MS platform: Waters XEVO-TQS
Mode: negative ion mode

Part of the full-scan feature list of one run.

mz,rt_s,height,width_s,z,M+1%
284.438,997,4.4e6,34,-,-
315.039,1000,5.7e6,34,-,-
292.505,1000,5.2e6,90,-,-
173.300,1000,5.0e6,37,-,-
216.642,1000,4.9e6,66,-,-
233.224,1002,1.2e7,61,-,-
256.975,1002,1.2e7,100,-,-
256.718,1002,1.1e7,100,-,-
292.377,1002,5.1e6,32,-,-
314.847,1002,4.9e6,90,-,-
396.786,1002,4.8e6,40,-,-
232.327,1002,4.4e6,42,-,-
336.868,1002,4.4e6,63,-,-
233.160,1005,1.3e7,63,-,-
292.761,1005,9.0e6,229,-,-
256.462,1005,8.8e6,47,-,-
280.853,1005,5.6e6,45,-,-
256.847,1008,1.2e7,69,-,-
232.519,1008,1.0e7,58,-,-
292.953,1008,9.3e6,308,-,-
256.398,1008,6.3e6,187,-,-
293.017,1010,1.0e7,287,-,-
257.231,1010,9.7e6,66,-,-
292.633,1010,7.7e6,237,-,-
216.835,1010,5.1e6,92,-,-
293.145,1013,1.1e7,277,-,-
256.526,1013,1.0e7,74,-,-
339.045,1013,9.0e6,353,-,-
254.606,1013,7.4e6,42,-,-
257.295,1013,6.1e6,76,-,-
277.204,1013,4.4e6,32,-,-
338.853,1016,9.2e6,314,-,-
292.889,1016,9.2e6,303,-,-
336.740,1016,4.5e6,84,-,-
197.372,1016,4.4e6,84,-,-
339.109,1018,1.0e7,303,-,-
338.917,1021,9.6e6,298,-,-
339.365,1021,8.1e6,290,-,-
338.597,1021,5.6e6,332,-,-
269.330,1021,4.6e6,21,-,-
